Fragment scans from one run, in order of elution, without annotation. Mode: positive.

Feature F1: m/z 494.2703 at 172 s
ABUNDANT, > 25 % at m/z 306.8285 / 494.2751.
LESS ABUNDANT, 5–25 % at m/z 226.9133 / 261.9303 / 264.0183 / 281.8877 / 300.8617 / 320.0948 / 332.1638 / 338.7955 / 341.2993 / 342.3600 / 351.6934 / 357.8528 / 359.9057 / 360.1718 / 361.3704 / 373.8116 / 380.8623 / 386.1126 / 389.8795 / 396.1898 / 396.3667 / 397.8526 / 402.7853 / 408.8144 / 410.8209 / 491.2588.

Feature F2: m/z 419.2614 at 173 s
ABUNDANT, > 25 % at m/z 236.8720 / 275.8580 / 314.8413 / 328.8957 / 335.8335 / 365.6729 / 390.1313 / 393.8671 / 419.2583.
LESS ABUNDANT, 5–25 % at m/z 191.0633 / 244.8653 / 266.8640 / 274.8578 / 281.9198 / 288.9739 / 293.8531 / 308.8080 / 314.1970 / 324.8231 / 330.4003 / 339.8758 / 352.9473 / 354.8084 / 355.8658 / 360.8803 / 365.3438 / 367.8650 / 405.1299.

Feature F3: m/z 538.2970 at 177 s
ABUNDANT, > 25 % at m/z 352.3273 / 411.7775 / 538.2918.
LESS ABUNDANT, 5–25 % at m/z 230.0447 / 275.8627 / 307.3647 / 308.2034 / 320.1000 / 322.8774 / 327.1293 / 350.8690 / 367.8581 / 375.8232 / 380.8324 / 392.1989 / 403.8478 / 406.2212 / 412.8130 / 417.8014 / 426.7218 / 428.8538 / 446.8603 / 448.8607 / 467.7901 / 486.4594 / 491.8450 / 494.7844 / 527.7059.

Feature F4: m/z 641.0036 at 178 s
ABUNDANT, > 25 % at m/z 285.8723 / 290.9385 / 292.9099 / 306.8619 / 352.0641 / 353.3690 / 357.1055 / 360.8859 / 394.8291 / 418.3228 / 428.8579 / 429.8351 / 446.8749 / 455.7477 / 461.1115 / 461.8236 / 464.8762 / 465.4885 / 465.8874 / 480.4605 / 513.1351 / 538.2576 / 540.9823 / 543.8625 / 544.6953 / 551.6952 / 572.7036 / 622.0270.

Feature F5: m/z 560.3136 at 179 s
ABUNDANT, > 25 % at m/z 213.0457 / 243.8689 / 245.0050 / 256.0522 / 258.1066 / 269.1180 / 300.0882 / 310.2059 / 310.9737 / 324.0468 / 353.8845 / 366.8684 / 367.8336 / 368.8858 / 391.8076 / 400.0904 / 417.9969 / 428.7999 / 431.8728 / 447.7270 / 450.7535 / 454.1433 / 471.3381 / 474.0406 / 478.4644 / 480.1811 / 484.7877 / 539.7927.

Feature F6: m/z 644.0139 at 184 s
ABUNDANT, > 25 % at m/z 644.0120.
LESS ABUNDANT, 5–25 % at m/z 255.0943 / 324.3796 / 433.7825 / 434.2871 / 446.8550 / 458.7601 / 470.7985 / 483.6936 / 488.8665 / 491.7885 / 501.7623 / 506.4424 / 507.2318 / 516.4182 / 521.1024 / 528.2699 / 529.0100 / 534.9057 / 554.0934 / 556.4066 / 578.3926 / 598.9777 / 602.0225 / 603.5263 / 616.4385 / 622.0410 / 628.8109.

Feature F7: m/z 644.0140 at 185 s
ABUNDANT, > 25 % at m/z 644.0140.
LESS ABUNDANT, 5–25 % at m/z 303.1104 / 316.0528 / 328.6530 / 370.8228 / 392.8556 / 401.8647 / 403.8094 / 426.1557 / 426.7744 / 448.8703 / 457.3161 / 457.7367 / 459.3201 / 461.0705 / 472.2935 / 474.1100 / 480.6701 / 499.1526 / 508.8985 / 514.7825 / 517.2732 / 529.6847 / 531.7553 / 538.7754 / 548.2419 / 598.2915 / 598.7750.

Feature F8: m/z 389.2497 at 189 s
ABUNDANT, > 25 % at m/z 389.2505.
LESS ABUNDANT, 5–25 % at m/z 203.9161 / 205.0555 / 227.9708 / 229.9287 / 233.8990 / 242.1299 / 264.8586 / 266.8952 / 268.1985 / 270.9301 / 282.8517 / 289.1906 / 300.1655 / 301.8747 / 305.1609 / 306.8285 / 308.9047 / 309.8731 / 318.9947 / 319.9860 / 325.8508 / 330.8510 / 336.9232 / 337.9981 / 338.8659 / 377.8527 / 387.2229.

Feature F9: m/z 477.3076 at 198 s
ABUNDANT, > 25 % at m/z 477.3039.
LESS ABUNDANT, 5–25 % at m/z 219.9012 / 224.1468 / 230.9351 / 244.9052 / 253.8741 / 302.8774 / 314.3552 / 314.9771 / 322.8316 / 328.9651 / 330.8523 / 333.1754 / 335.8429 / 339.8252 / 351.8608 / 353.8365 / 364.4427 / 379.1424 / 380.2852 / 391.9969 / 403.1052 / 413.0919 / 413.4868 / 414.1611 / 414.3168 / 430.1523 / 449.8201.

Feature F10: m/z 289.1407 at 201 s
ABUNDANT, > 25 % at m/z 172.0457 / 174.9001 / 183.0433 / 209.9276 / 211.9307 / 212.8876 / 222.9364 / 227.9419 / 231.9339 / 234.9628 / 235.9605 / 236.9603 / 241.0401 / 244.0779 / 248.9374 / 259.9019 / 261.0850 / 261.9220 / 262.1072 / 263.1077 / 264.8995 / 265.0863 / 266.9681 / 269.9238 / 272.1906 / 272.8852 / 274.0447 / 289.1446.

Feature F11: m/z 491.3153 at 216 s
ABUNDANT, > 25 % at m/z 491.3183.
LESS ABUNDANT, 5–25 % at m/z 309.2338 / 314.8528 / 344.3207 / 352.8114 / 368.8909 / 369.1395 / 369.8795 / 370.8806 / 374.8205 / 375.8195 / 376.8125 / 378.8570 / 410.8321 / 411.8372 / 414.8362 / 416.1707 / 421.3399 / 422.8198 / 426.8275 / 428.8503 / 429.8491 / 430.8481 / 431.8321 / 446.8687 / 447.8638 / 450.8618 / 465.8754.

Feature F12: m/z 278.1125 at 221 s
ABUNDANT, > 25 % at m/z 198.9364 / 216.9423 / 234.9539 / 252.9585.
LESS ABUNDANT, 5–25 % at m/z 171.9287 / 176.0739 / 180.9233 / 187.0493 / 218.9476 / 235.9551 / 236.9548 / 238.1590 / 253.9648 / 254.8897 / 257.9745 / 258.9668.
LOW ABUNDANCE, ≤ 5 % at m/z 167.9320 / 179.9262 / 208.9255 / 210.9297 / 213.9305 / 236.0487 / 242.9340 / 245.0648 / 250.8867 / 253.2448 / 259.9635 / 266.9889.

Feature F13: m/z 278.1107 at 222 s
ABUNDANT, > 25 % at m/z 198.9347 / 216.9470 / 234.9534 / 235.9524.
LESS ABUNDANT, 5–25 % at m/z 189.9460 / 192.9004 / 201.9457 / 219.0136 / 226.9229 / 227.1150 / 236.9558 / 241.9118 / 243.9186 / 252.9647 / 254.9569 / 255.9911.
LOW ABUNDANCE, ≤ 5 % at m/z 180.9487 / 195.9133 / 197.0122 / 199.9220 / 200.9366 / 208.9255 / 213.9398 / 239.9527 / 253.9582 / 257.9837 / 259.9738 / 276.2758.

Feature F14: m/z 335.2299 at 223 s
ABUNDANT, > 25 % at m/z 276.9100 / 294.9169 / 308.9088 / 312.9354.
LESS ABUNDANT, 5–25 % at m/z 201.0951 / 213.8839 / 227.8649 / 229.0211 / 245.8756 / 251.8929 / 254.8841 / 258.9037 / 264.8984 / 268.9402 / 271.8752 / 272.8957 / 277.8992 / 278.9063 / 281.8984 / 282.9268 / 286.9130 / 289.1689 / 292.9052 / 295.9060 / 296.9200 / 309.9067 / 310.9118 / 333.2103.

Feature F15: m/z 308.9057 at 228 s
ABUNDANT, > 25 % at m/z 203.1408 / 219.1749 / 260.9202.
LESS ABUNDANT, 5–25 % at m/z 165.9390 / 169.0988 / 197.8989 / 212.9248 / 215.8929 / 218.9853 / 225.0352 / 232.8862 / 236.9702 / 237.0585 / 238.0704 / 240.9242 / 242.9539 / 243.8589 / 252.9406 / 254.9926 / 257.0937 / 261.0850 / 264.9099 / 269.0657 / 269.9387 / 282.9161 / 283.9157 / 301.0939 / 307.2417.

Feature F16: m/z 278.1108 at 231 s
ABUNDANT, > 25 % at m/z 198.9383 / 234.9514 / 235.9591.
LESS ABUNDANT, 5–25 % at m/z 179.9690 / 190.1569 / 199.9321 / 200.9362 / 207.0777 / 209.9218 / 210.9204 / 216.9426 / 219.1834 / 236.9592 / 239.8935 / 239.9626 / 241.9514 / 252.9599 / 253.9696 / 255.9605 / 258.9483.
LOW ABUNDANCE, ≤ 5 % at m/z 168.9247 / 203.1522 / 212.8969 / 230.9351 / 235.1876 / 250.9473 / 257.9120 / 275.8945.

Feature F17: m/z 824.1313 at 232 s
ABUNDANT, > 25 % at m/z 644.0156.
LESS ABUNDANT, 5–25 % at m/z 203.1068 / 255.1351 / 433.4905 / 467.2368 / 476.8484 / 505.2954 / 514.2620 / 528.7902 / 559.7347 / 574.5051 / 575.1011 / 578.7452 / 584.7569 / 593.4677 / 645.0270 / 646.0084 / 654.6796 / 666.3441 / 667.6447 / 671.9506 / 734.6593 / 736.4691 / 737.0920 / 750.2164 / 761.1862 / 775.9601 / 822.3463.

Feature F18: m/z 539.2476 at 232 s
ABUNDANT, > 25 % at m/z 303.0679 / 539.2440.
LESS ABUNDANT, 5–25 % at m/z 273.0819 / 278.9097 / 302.8885 / 305.8466 / 325.0830 / 341.3111 / 344.1197 / 359.7243 / 377.1219 / 379.8379 / 390.4335 / 396.9727 / 401.2388 / 408.2151 / 414.2611 / 417.2804 / 420.8335 / 426.1074 / 428.8512 / 430.8534 / 446.8578 / 467.0577 / 474.4571 / 483.1921 / 510.0928 / 519.1016.

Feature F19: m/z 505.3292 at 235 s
ABUNDANT, > 25 % at m/z 505.3306.
LESS ABUNDANT, 5–25 % at m/z 266.9577 / 286.3575 / 291.8650 / 299.9005 / 300.9170 / 320.8799 / 347.1060 / 350.7677 / 352.8681 / 360.2338 / 366.0996 / 368.8001 / 375.8233 / 399.7762 / 408.7983 / 410.2913 / 413.4479 / 422.8198 / 424.3154 / 424.8277 / 426.3400 / 426.8110 / 427.8627 / 462.8350 / 490.8135 / 498.8679 / 503.2468.

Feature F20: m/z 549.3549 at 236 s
ABUNDANT, > 25 % at m/z 549.3569.
LESS ABUNDANT, 5–25 % at m/z 246.0837 / 249.9688 / 274.1608 / 277.9205 / 325.2758 / 332.4079 / 339.1359 / 353.2971 / 360.9222 / 362.6682 / 365.9045 / 366.1046 / 378.4353 / 410.3817 / 414.0962 / 420.8167 / 430.0069 / 439.4568 / 448.8742 / 464.1691 / 489.2613 / 489.4587 / 491.8129 / 503.0197 / 510.8343 / 513.3950 / 529.2446.

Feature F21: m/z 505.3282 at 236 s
ABUNDANT, > 25 % at m/z 505.3321.
LESS ABUNDANT, 5–25 % at m/z 302.8625 / 306.8396 / 319.1655 / 326.8172 / 332.3846 / 341.8257 / 343.8606 / 352.8038 / 365.1167 / 365.1980 / 367.2959 / 382.8786 / 386.0375 / 386.8008 / 388.7978 / 392.8694 / 398.8546 / 401.4814 / 410.8209 / 420.2024 / 426.1294 / 427.3541 / 436.3087 / 443.7702 / 501.2341 / 502.2542 / 503.2463.

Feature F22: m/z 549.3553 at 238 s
ABUNDANT, > 25 % at m/z 358.1905 / 376.6641 / 411.7905 / 424.8084 / 430.9989 / 498.9248 / 504.1020 / 549.3503.
LESS ABUNDANT, 5–25 % at m/z 167.8082 / 258.0861 / 263.0560 / 267.1660 / 278.1862 / 305.9359 / 307.9908 / 309.1329 / 325.8146 / 328.9651 / 356.8526 / 376.8249 / 383.7614 / 414.7970 / 445.3293 / 447.9833 / 457.3276 / 472.6954 / 486.0377 / 515.7955.

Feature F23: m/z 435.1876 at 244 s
ABUNDANT, > 25 % at m/z 264.1342 / 293.0532 / 345.1576 / 345.6617.
LESS ABUNDANT, 5–25 % at m/z 218.0430 / 219.0547 / 233.0516 / 272.1261 / 287.8372 / 291.1686 / 300.0834 / 307.1587 / 311.0756 / 315.8375 / 331.2133 / 335.1563 / 337.3773 / 344.8273 / 346.1555 / 346.6621 / 349.1398 / 360.8544 / 368.8802 / 378.8728 / 386.8771 / 389.6530 / 417.6842 / 426.1947.

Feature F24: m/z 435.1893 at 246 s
ABUNDANT, > 25 % at m/z 264.1366 / 272.1332 / 293.0517 / 345.1596 / 350.8529 / 353.1534.
LESS ABUNDANT, 5–25 % at m/z 231.0998 / 275.0375 / 280.0926 / 285.1567 / 303.8322 / 305.1559 / 331.2145 / 338.1739 / 338.6516 / 343.1836 / 345.6783 / 353.6687 / 353.8365 / 354.1529 / 357.8254 / 367.0638 / 371.9529 / 394.8418 / 395.2031 / 396.8602 / 414.1718 / 414.8484.

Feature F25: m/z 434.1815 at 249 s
ABUNDANT, > 25 % at m/z 272.1270 / 353.1575.
LESS ABUNDANT, 5–25 % at m/z 225.0352 / 250.8968 / 261.0335 / 263.1247 / 266.8640 / 268.1672 / 273.1323 / 274.1268 / 279.8899 / 303.8397 / 307.1609 / 313.2117 / 314.8414 / 321.9274 / 325.1659 / 331.2052 / 331.8386 / 332.8598 / 343.1835 / 344.1609 / 350.8690 / 351.8608 / 353.6575 / 368.8800 / 379.9124 / 390.3579.

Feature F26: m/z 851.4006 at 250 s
ABUNDANT, > 25 % at m/z 851.3948.
LESS ABUNDANT, 5–25 % at m/z 235.1290 / 303.1215 / 353.1534 / 383.1248 / 384.1486 / 431.1842 / 435.7763 / 437.0147 / 478.1996 / 482.6707 / 519.1597 / 527.2640 / 619.2248 / 620.0658 / 640.7761 / 659.4509 / 689.3583 / 690.3610 / 708.0660 / 710.2049 / 722.1121 / 728.7910 / 759.6920 / 802.6979.
LOW ABUNDANCE, ≤ 5 % at m/z 411.2991 / 494.3930 / 643.9985.

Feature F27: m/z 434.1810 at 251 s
ABUNDANT, > 25 % at m/z 272.1309 / 353.1543 / 353.6533.
LESS ABUNDANT, 5–25 % at m/z 219.0513 / 261.0335 / 273.1299 / 274.1218 / 291.8417 / 295.1835 / 301.8355 / 307.1579 / 313.2111 / 314.8459 / 325.1709 / 330.8800 / 341.8412 / 343.1799 / 345.6562 / 348.8540 / 354.1630 / 355.1505 / 363.6765 / 368.8785 / 384.1361 / 389.2001 / 406.4140 / 420.1631 / 434.1803.

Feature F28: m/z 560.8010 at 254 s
ABUNDANT, > 25 % at m/z 211.9864 / 213.9771 / 240.8917 / 243.8689 / 265.8652 / 304.8776 / 309.1666 / 313.8694 / 316.0981 / 336.9003 / 353.1534 / 371.0315 / 394.8038 / 401.7881 / 417.7754 / 424.7883 / 430.8931 / 435.1644 / 448.7932 / 467.1541 / 477.7815 / 487.3174 / 526.6960 / 534.4930 / 541.7090 / 542.0207 / 557.3346 / 560.8074.

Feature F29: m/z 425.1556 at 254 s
ABUNDANT, > 25 % at m/z 313.2074 / 331.2250 / 425.1579.
LESS ABUNDANT, 5–25 % at m/z 225.8583 / 255.1147 / 272.8755 / 290.9092 / 296.8505 / 298.8637 / 300.2318 / 304.3302 / 310.8389 / 314.8384 / 319.3136 / 319.8036 / 326.1961 / 332.8613 / 333.7923 / 348.0330 / 353.2821 / 375.9345 / 380.8573 / 387.8601 / 388.3329 / 390.3579 / 395.8685 / 399.8610 / 423.2757.

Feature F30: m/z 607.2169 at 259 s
ABUNDANT, > 25 % at m/z 240.0021 / 505.1092 / 541.1150 / 564.1528 / 607.2207.
LESS ABUNDANT, 5–25 % at m/z 264.9617 / 288.0968 / 310.0414 / 332.0012 / 345.9905 / 351.1494 / 361.1887 / 369.8536 / 377.0724 / 411.1534 / 420.4376 / 424.0923 / 434.3138 / 449.9148 / 460.7420 / 463.1357 / 493.1377 / 510.0784 / 515.0612 / 539.6932 / 569.2785 / 594.9128 / 605.3248.

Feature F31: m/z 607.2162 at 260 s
ABUNDANT, > 25 % at m/z 292.2448 / 325.1723 / 384.7868 / 433.0526 / 449.7255 / 492.7502 / 527.7792 / 545.6479 / 575.1011 / 581.4167 / 583.1548 / 605.3914 / 607.2095.
LESS ABUNDANT, 5–25 % at m/z 182.0443 / 265.0136 / 302.9994 / 343.1804 / 366.2216 / 366.8074 / 371.6702 / 413.1936 / 414.7061 / 421.6802 / 433.7958 / 470.9230 / 495.8824 / 559.1165 / 561.7877.

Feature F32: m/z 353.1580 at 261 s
ABUNDANT, > 25 % at m/z 267.8646 / 272.1254 / 275.8471 / 325.1738 / 331.0379 / 343.1844.
LESS ABUNDANT, 5–25 % at m/z 162.1348 / 183.1421 / 200.1020 / 212.9248 / 235.8724 / 236.1133 / 238.0999 / 244.8994 / 260.9099 / 261.8787 / 263.1269 / 264.0287 / 269.1493 / 273.1274 / 275.2490 / 281.1355 / 299.0732 / 299.9999 / 301.9019 / 329.1617 / 329.8899 / 351.2393.

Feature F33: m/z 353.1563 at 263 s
ABUNDANT, > 25 % at m/z 254.8704 / 272.1315 / 307.1620 / 343.1815.
LESS ABUNDANT, 5–25 % at m/z 234.8651 / 238.0999 / 240.8719 / 241.0401 / 244.1178 / 246.0938 / 250.9473 / 258.9676 / 266.9785 / 269.9289 / 270.9091 / 273.1274 / 273.8734 / 276.9084 / 299.1944 / 302.8663 / 306.9066 / 311.0524 / 311.8784 / 318.8239 / 321.9045 / 324.8850 / 325.1742 / 353.1606.

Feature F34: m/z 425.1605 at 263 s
ABUNDANT, > 25 % at m/z 283.8604 / 331.2208 / 343.1681 / 425.1561.
LESS ABUNDANT, 5–25 % at m/z 282.8947 / 290.9168 / 291.1125 / 299.1503 / 303.3213 / 311.0862 / 315.3166 / 316.8919 / 325.8969 / 326.7144 / 327.9182 / 330.1339 / 332.2103 / 336.8897 / 337.3890 / 344.8295 / 348.8659 / 349.3661 / 353.6604 / 359.2529 / 364.8760 / 371.2034 / 414.8489 / 422.1909.

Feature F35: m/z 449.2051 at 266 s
ABUNDANT, > 25 % at m/z 359.1724 / 359.6778.
LESS ABUNDANT, 5–25 % at m/z 188.0444 / 212.0513 / 219.0452 / 229.0983 / 237.0585 / 263.0558 / 278.1469 / 285.1722 / 293.0561 / 315.1242 / 318.8353 / 319.2111 / 321.8359 / 350.1773 / 360.1725 / 364.8810 / 366.8684 / 367.1715 / 368.2005 / 370.8351 / 388.8984 / 395.0952 / 431.1902 / 431.6741 / 440.1913 / 440.7045.

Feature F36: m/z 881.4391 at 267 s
ABUNDANT, > 25 % at m/z 881.4412.
LESS ABUNDANT, 5–25 % at m/z 557.3339 / 718.4167 / 719.3882 / 721.6497 / 840.4074 / 879.4228.
LOW ABUNDANCE, ≤ 5 % at m/z 261.0129 / 263.1540 / 286.1310 / 342.1949 / 345.2676 / 358.1905 / 359.1684 / 360.1718 / 404.1554 / 448.1857 / 590.6138 / 627.2933 / 658.9926 / 659.1399 / 710.8166 / 721.3757 / 739.6902 / 751.7362 / 764.7253 / 811.0091 / 823.6932.

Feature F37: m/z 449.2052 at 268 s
ABUNDANT, > 25 % at m/z 359.1754 / 359.6758.
LESS ABUNDANT, 5–25 % at m/z 215.2471 / 228.0658 / 259.1420 / 263.0641 / 263.2421 / 275.0407 / 278.1491 / 286.1467 / 293.0539 / 297.0352 / 300.0734 / 311.0618 / 331.1342 / 341.2286 / 350.1649 / 356.0944 / 360.1761 / 367.1721 / 367.6889 / 368.8778 / 369.8414 / 379.6888 / 440.1966 / 440.6906 / 446.8507 / 449.2063.

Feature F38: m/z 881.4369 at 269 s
ABUNDANT, > 25 % at m/z 655.2669 / 879.4339 / 881.4372.
LESS ABUNDANT, 5–25 % at m/z 257.1228 / 338.2091 / 371.1788 / 404.1298 / 470.7432 / 481.1594 / 514.6669 / 518.7966 / 531.2263 / 560.0213 / 567.2401 / 568.2426 / 608.1235 / 609.2401 / 619.1931 / 645.0270 / 661.4495 / 695.1996 / 699.6102 / 700.3130 / 701.6856 / 719.3953 / 752.9601 / 770.6068 / 826.4398.

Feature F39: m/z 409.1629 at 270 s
ABUNDANT, > 25 % at m/z 409.1635.
LESS ABUNDANT, 5–25 % at m/z 208.9716 / 248.9419 / 249.1431 / 266.1147 / 269.9238 / 270.1437 / 271.1295 / 275.8521 / 284.1719 / 284.8601 / 291.8961 / 319.8036 / 321.2072 / 324.8620 / 327.1671 / 334.1950 / 334.8839 / 335.3547 / 339.3002 / 340.9814 / 344.3103 / 347.8071 / 350.2007 / 352.8604 / 358.3474 / 368.8736 / 371.1174.

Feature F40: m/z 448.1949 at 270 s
ABUNDANT, > 25 % at m/z 286.1454 / 291.1778 / 307.1601 / 359.6760 / 367.1717 / 367.6711 / 448.1906.
LESS ABUNDANT, 5–25 % at m/z 183.0433 / 198.9315 / 214.1265 / 223.1268 / 244.0440 / 276.2122 / 290.8918 / 305.3118 / 307.3423 / 325.1723 / 325.3677 / 332.8729 / 337.9278 / 345.8246 / 346.0854 / 354.3523 / 355.8057 / 361.0070 / 368.8910 / 374.1445 / 414.8489.

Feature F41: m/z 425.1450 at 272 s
ABUNDANT, > 25 % at m/z 331.2254 / 425.1472.
LESS ABUNDANT, 5–25 % at m/z 185.1883 / 214.0890 / 227.1727 / 243.9754 / 251.9142 / 258.2090 / 258.8547 / 260.9202 / 264.1427 / 274.8554 / 294.3080 / 295.1991 / 299.8982 / 303.9100 / 307.0965 / 321.1044 / 323.1982 / 329.8882 / 336.8740 / 341.2404 / 343.8714 / 359.1259 / 366.8362 / 386.2379 / 400.2052 / 408.2116.

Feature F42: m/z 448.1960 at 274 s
ABUNDANT, > 25 % at m/z 286.1462 / 367.1716 / 367.6703.
LESS ABUNDANT, 5–25 % at m/z 205.1226 / 214.1282 / 223.1266 / 247.1348 / 263.0598 / 277.1388 / 287.1415 / 293.0580 / 335.1882 / 339.1711 / 353.2039 / 368.1653 / 371.2186 / 448.1957.
LOW ABUNDANCE, ≤ 5 % at m/z 153.0349 / 198.1142 / 228.0622 / 231.8930 / 286.9187 / 304.1545 / 321.1387 / 330.3771 / 336.2032 / 396.8329 / 419.8715.

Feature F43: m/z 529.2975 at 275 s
ABUNDANT, > 25 % at m/z 527.2822 / 529.2966.
LESS ABUNDANT, 5–25 % at m/z 187.0928 / 227.0574 / 273.0904 / 278.1012 / 282.0376 / 297.1361 / 304.1323 / 341.9709 / 345.6705 / 347.6644 / 357.2220 / 361.8189 / 378.7826 / 389.1876 / 408.8336 / 429.9937 / 430.8666 / 446.3388 / 447.2011 / 452.7859 / 460.6736 / 471.9863 / 478.6736 / 518.6515.
LOW ABUNDANCE, ≤ 5 % at m/z 301.0939 / 315.1808.

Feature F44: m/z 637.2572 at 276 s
ABUNDANT, > 25 % at m/z 619.2447 / 620.2521 / 637.2589.
LESS ABUNDANT, 5–25 % at m/z 201.0047 / 246.9622 / 264.9693 / 282.9846 / 300.9935 / 302.0130 / 319.1954 / 335.1876 / 337.2122 / 353.1990 / 357.0092 / 393.8418 / 412.9426 / 428.8570 / 433.0526 / 436.1623 / 446.8635 / 464.8698 / 482.0547 / 514.1175 / 559.2253 / 602.2258 / 621.2433 / 622.2479 / 635.2462.

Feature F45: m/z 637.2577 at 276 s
ABUNDANT, > 25 % at m/z 619.2465 / 620.2552 / 637.2551.
LESS ABUNDANT, 5–25 % at m/z 246.9613 / 264.9675 / 282.9804 / 300.9954 / 335.1901 / 337.2012 / 359.0114 / 393.2301 / 446.8760 / 492.2409 / 621.2604 / 635.2484.
LOW ABUNDANCE, ≤ 5 % at m/z 246.9793 / 251.1006 / 303.0993 / 353.1883 / 374.1568 / 375.0257 / 444.7107 / 513.5684 / 514.7537 / 529.8461 / 559.2162 / 582.1086 / 603.2519.

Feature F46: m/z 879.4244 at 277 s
ABUNDANT, > 25 % at m/z 879.4255.
LESS ABUNDANT, 5–25 % at m/z 258.1168 / 285.1072 / 297.0372 / 339.1593 / 371.1174 / 479.5527 / 482.4047 / 525.1318 / 542.2582 / 593.1261 / 608.7682 / 609.5076 / 629.3865 / 631.0348 / 644.6385 / 656.2953 / 663.6811 / 665.0941 / 674.0508 / 706.8283 / 708.0321 / 715.7538 / 717.1188 / 717.3541 / 747.5126 / 765.1132 / 877.4651.

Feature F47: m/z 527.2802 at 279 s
ABUNDANT, > 25 % at m/z 527.2839.
LESS ABUNDANT, 5–25 % at m/z 210.0455 / 229.0790 / 257.0484 / 264.1323 / 268.8671 / 272.0960 / 304.0878 / 316.9600 / 321.0473 / 322.8774 / 338.0450 / 358.1543 / 368.1883 / 385.9373 / 394.7785 / 424.8333 / 428.8620 / 437.0814 / 440.8343 / 441.1422 / 442.8381 / 447.8214 / 455.8021 / 456.7008 / 480.7679 / 499.1812 / 506.2130.

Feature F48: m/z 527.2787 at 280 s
ABUNDANT, > 25 % at m/z 527.2823.
LOW ABUNDANCE, ≤ 5 % at m/z 214.1263 / 263.1284 / 272.1267 / 291.0799 / 296.1371 / 299.1283 / 306.8396 / 331.1539 / 341.2051 / 347.8546 / 364.1085 / 365.2272 / 366.2253 / 376.1447 / 387.0526 / 395.8431 / 411.8132 / 417.4237 / 434.9915 / 442.7771 / 443.2064 / 446.9989 / 450.8866 / 452.7946 / 469.1817 / 484.1704 / 491.5199.

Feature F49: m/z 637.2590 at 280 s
ABUNDANT, > 25 % at m/z 353.1960 / 371.2139 / 619.2503 / 635.2421 / 637.2534.
LESS ABUNDANT, 5–25 % at m/z 232.0116 / 242.0407 / 252.0593 / 264.9690 / 272.1275 / 282.9754 / 300.9906 / 335.1943 / 337.2048 / 350.9049 / 359.2167 / 372.2285 / 375.2394 / 393.2196 / 409.2310 / 446.8742 / 520.5550 / 552.2793 / 566.8758 / 617.2299 / 620.2497 / 633.2743 / 635.3958.

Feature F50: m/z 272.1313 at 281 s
ABUNDANT, > 25 % at m/z 135.0240 / 183.0347 / 183.1468 / 194.1152 / 197.0122 / 201.0499 / 203.0251 / 207.8949 / 208.9716 / 212.9293 / 213.9958 / 217.0558 / 219.9580 / 223.0412 / 223.1790 / 225.1274 / 226.1292 / 230.9351 / 234.9476 / 235.1130 / 246.9445 / 250.9271 / 254.0773 / 257.1039 / 259.1031 / 262.1573 / 269.1389 / 272.1339.

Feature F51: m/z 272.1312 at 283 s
ABUNDANT, > 25 % at m/z 176.8952 / 183.1382 / 192.9624 / 201.2488 / 205.8778 / 212.1070 / 215.8929 / 221.0631 / 226.9133 / 227.0286 / 231.0707 / 234.9531 / 235.8920 / 236.9211 / 239.9202 / 245.0806 / 249.9386 / 263.1284.
LESS ABUNDANT, 5–25 % at m/z 155.0473 / 206.8943 / 209.0538 / 229.0886 / 233.0224 / 246.9645 / 255.0944 / 260.0830 / 264.9617.

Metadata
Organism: Cyanobacteria
Instrument: microTOF LC
Preparation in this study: Crude extracts and 75% and 100% MeOH fractions after C8 chromatography; analysed by LC-MS on a microTOF LC instrument.
Method: microTOF LC
Setting: freshwater
Material: culture extract
Dataset: Freshwater Cyanobacteria Crudes and Fractions University of Hawaii at Manoa
Keywords: Freshwater Cyanobacteria
